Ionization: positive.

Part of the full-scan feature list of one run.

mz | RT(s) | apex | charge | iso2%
641.326 | 69 | 1.2e5 | - | -
633.838 | 70 | 2.4e5 | - | -
641.535 | 70 | 1.5e5 | - | -
601.478 | 71 | 2.6e5 | - | -
663.839 | 73 | 1.8e5 | - | -
694.717 | 74 | 2.0e5 | - | -
671.635 | 74 | 1.3e5 | - | -
654.333 | 74 | 1.3e5 | - | -
660.627 | 74 | 1.2e5 | - | -
672.632 | 75 | 3.6e5 | - | -
696.371 | 75 | 2.5e5 | - | -
652.874 | 75 | 2.1e5 | - | -
650.454 | 75 | 1.6e5 | - | -
685.852 | 75 | 1.6e5 | 2 | -
679.867 | 75 | 1.2e5 | - | -
651.355 | 75 | 2.8e5 | - | -
659.570 | 75 | 2.6e5 | - | -
677.479 | 75 | 1.5e5 | - | -
676.871 | 75 | 1.4e5 | - | -
684.437 | 76 | 4.0e5 | - | -
655.349 | 76 | 3.7e5 | 1 | -
654.568 | 76 | 2.7e5 | 1 | -
689.866 | 76 | 1.3e5 | - | -
668.693 | 76 | 1.2e5 | - | -
660.528 | 77 | 3.0e5 | - | -
691.417 | 77 | 1.6e5 | - | -
654.619 | 77 | 1.3e5 | - | -
666.617 | 78 | 4.1e6 | 1 | -
684.202 | 78 | 2.3e6 | - | -
675.550 | 78 | 2.9e5 | 1 | -
683.600 | 78 | 2.4e5 | - | -
684.496 | 78 | 1.8e5 | - | -
682.495 | 78 | 1.8e5 | - | -
658.510 | 78 | 1.7e5 | - | -
652.556 | 78 | 1.7e5 | - | -
660.831 | 78 | 1.6e5 | - | -
699.878 | 78 | 1.5e5 | - | -
650.651 | 78 | 1.5e5 | - | -
667.325 | 78 | 1.2e5 | - | -
668.849 | 78 | 1.2e5 | - | -
695.720 | 78 | 1.2e5 | - | -
692.551 | 78 | 5.8e5 | 1 | 19
657.584 | 78 | 4.6e5 | - | -
677.364 | 78 | 3.3e5 | - | -
688.446 | 78 | 3.1e5 | - | -
670.608 | 78 | 2.5e5 | - | -
698.367 | 78 | 2.4e5 | - | -
677.511 | 78 | 2.3e5 | - | -
650.873 | 78 | 2.1e5 | - | -
681.367 | 78 | 1.8e5 | - | -
681.526 | 78 | 1.4e5 | - | -
652.603 | 78 | 1.3e5 | - | -
673.503 | 78 | 1.2e5 | - | -
664.456 | 79 | 1.1e7 | 1 | -
661.537 | 79 | 2.1e6 | - | -
679.429 | 79 | 1.3e6 | - | -
669.557 | 79 | 1.3e6 | - | -
653.282 | 79 | 8.2e5 | - | -
669.334 | 79 | 5.6e5 | 1 | -
684.612 | 79 | 5.4e5 | 1 | -
680.479 | 79 | 4.3e5 | 1 | -
663.628 | 79 | 3.0e5 | 1 | -
679.483 | 79 | 2.8e5 | - | -
650.836 | 79 | 2.4e5 | 1 | 79
689.157 | 79 | 2.0e5 | 1 | -
677.643 | 79 | 1.8e5 | - | -
678.869 | 79 | 1.6e5 | - | -
674.856 | 79 | 1.5e5 | - | -
668.524 | 79 | 1.2e5 | - | -
672.576 | 80 | 1.8e7 | - | -
674.590 | 80 | 2.0e6 | 1 | 18
685.202 | 80 | 1.5e6 | - | -
686.201 | 80 | 1.2e6 | 1 | -
674.289 | 80 | 8.1e5 | - | -
667.689 | 80 | 5.2e5 | - | -
682.597 | 80 | 4.8e5 | - | -
659.287 | 80 | 3.4e5 | - | -
658.614 | 80 | 3.1e5 | - | -
695.385 | 80 | 3.1e5 | - | -
680.632 | 80 | 2.9e5 | - | -
699.374 | 80 | 2.1e5 | - | -
668.492 | 80 | 1.9e5 | - | -
697.588 | 80 | 1.8e5 | - | -
682.345 | 80 | 1.7e5 | - | -
676.265 | 80 | 1.5e5 | - | -
660.574 | 80 | 1.5e5 | - | -
690.222 | 80 | 1.5e5 | - | -
697.478 | 80 | 1.4e5 | 1 | -
687.547 | 80 | 1.6e6 | 1 | -
668.625 | 80 | 6.8e5 | 1 | -
699.408 | 80 | 5.2e5 | - | -
696.874 | 80 | 2.5e5 | - | -
652.347 | 80 | 2.4e5 | - | -
671.649 | 80 | 2.2e5 | - | -
674.886 | 80 | 1.7e5 | - | -
690.426 | 80 | 1.4e5 | - | -
663.453 | 81 | 2.4e7 | - | -
685.554 | 81 | 1.1e6 | 1 | -
688.571 | 81 | 1.0e6 | - | -
656.581 | 81 | 8.7e5 | - | -
678.477 | 81 | 7.8e5 | - | -
670.561 | 81 | 6.4e5 | - | -
656.385 | 81 | 4.4e5 | - | -
651.555 | 81 | 3.5e5 | - | -
665.423 | 81 | 2.9e5 | - | -
695.573 | 81 | 2.8e5 | - | -
671.881 | 81 | 1.9e5 | 1 | -
681.432 | 81 | 1.7e5 | - | -
699.603 | 81 | 1.6e5 | - | -
691.353 | 81 | 1.5e5 | - | -
657.506 | 81 | 1.5e5 | - | -
683.496 | 81 | 1.3e5 | - | -
686.590 | 81 | 1.2e5 | - | -
653.417 | 81 | 1.2e5 | - | -
705.540 | 83 | 2.8e5 | - | -
733.890 | 83 | 2.5e5 | - | -
737.590 | 83 | 2.0e5 | - | -
738.543 | 83 | 1.6e5 | - | -
735.945 | 83 | 1.5e5 | - | -
713.334 | 83 | 1.3e5 | - | -
724.874 | 83 | 1.2e5 | - | -
741.525 | 84 | 3.5e5 | - | -
711.878 | 84 | 1.8e5 | 2 | -
746.401 | 84 | 1.6e5 | - | -
711.353 | 84 | 1.5e5 | - | -
712.355 | 84 | 1.2e5 | - | -
702.413 | 85 | 1.5e6 | 1 | -
712.644 | 85 | 4.8e5 | - | -
714.536 | 85 | 3.5e5 | - | -
746.212 | 85 | 2.6e5 | - | -
721.892 | 85 | 2.6e5 | - | -
704.360 | 85 | 2.1e5 | 2 | -
741.599 | 85 | 2.1e5 | - | -
724.524 | 85 | 1.4e5 | - | -
710.453 | 85 | 1.2e5 | - | -
749.295 | 85 | 3.6e5 | - | -
743.399 | 85 | 2.0e5 | - | -
735.376 | 85 | 1.4e5 | - | -
707.527 | 85 | 1.2e5 | - | -
746.358 | 86 | 3.1e5 | - | -
728.517 | 86 | 2.9e5 | - | -
740.897 | 86 | 2.7e5 | - | -
711.629 | 86 | 2.5e5 | - | -
726.872 | 86 | 2.2e5 | - | -
737.919 | 86 | 2.0e5 | 2 | -
730.533 | 86 | 1.9e5 | - | -
722.592 | 86 | 1.6e5 | - | -
719.388 | 86 | 1.6e5 | - | -
700.607 | 86 | 1.5e5 | - | -
716.653 | 86 | 1.2e5 | - | -
726.279 | 86 | 1.2e5 | - | -
719.577 | 87 | 1.2e6 | - | -
706.132 | 87 | 4.8e5 | - | -
716.587 | 87 | 4.7e5 | - | -
719.256 | 87 | 2.1e5 | - | -
741.389 | 87 | 1.7e5 | - | -
727.398 | 87 | 1.5e5 | - | -
738.503 | 87 | 1.3e5 | - | -
748.583 | 87 | 1.3e5 | - | -
704.632 | 87 | 1.2e5 | - | -
730.571 | 87 | 1.2e5 | - | -
748.541 | 88 | 7.5e5 | 1 | -
711.538 | 88 | 7.1e5 | - | -
740.553 | 88 | 5.2e5 | - | -
720.494 | 88 | 3.6e5 | - | -
732.615 | 88 | 3.0e5 | - | -
736.484 | 88 | 2.6e5 | - | -
733.552 | 88 | 2.6e5 | - | -
748.490 | 88 | 2.3e5 | - | -
714.574 | 88 | 2.2e5 | - | -
730.102 | 88 | 1.9e5 | - | -
708.893 | 88 | 1.7e5 | 2 | -
736.642 | 88 | 1.2e5 | 1 | -
747.403 | 88 | 1.2e5 | - | -
742.571 | 88 | 1.3e6 | - | -
731.662 | 88 | 8.7e5 | 1 | 13
707.363 | 88 | 4.2e5 | 1 | -
722.477 | 88 | 3.8e5 | - | -
721.393 | 88 | 3.2e5 | 1 | -
713.646 | 88 | 2.6e5 | - | -
739.406 | 88 | 2.6e5 | - | -
724.486 | 88 | 2.5e5 | - | -
739.662 | 88 | 1.8e5 | - | -
746.566 | 88 | 1.7e5 | - | -
723.892 | 88 | 1.6e5 | - | -
748.886 | 88 | 1.6e5 | - | -
743.538 | 88 | 1.3e5 | - | -
730.942 | 88 | 1.2e5 | - | -
703.575 | 89 | 3.6e6 | 1 | 16
701.410 | 89 | 3.1e6 | - | -
734.569 | 89 | 2.2e6 | 1 | 12
744.586 | 89 | 6.4e5 | 1 | -
703.324 | 89 | 4.3e5 | 1 | -
731.357 | 89 | 4.1e5 | - | -
746.374 | 89 | 4.0e5 | - | -
713.423 | 89 | 3.3e5 | - | -
700.411 | 89 | 3.3e5 | - | -
729.375 | 89 | 3.0e5 | 2 | -
708.612 | 89 | 2.8e5 | - | -
733.388 | 89 | 2.5e5 | 1 | -
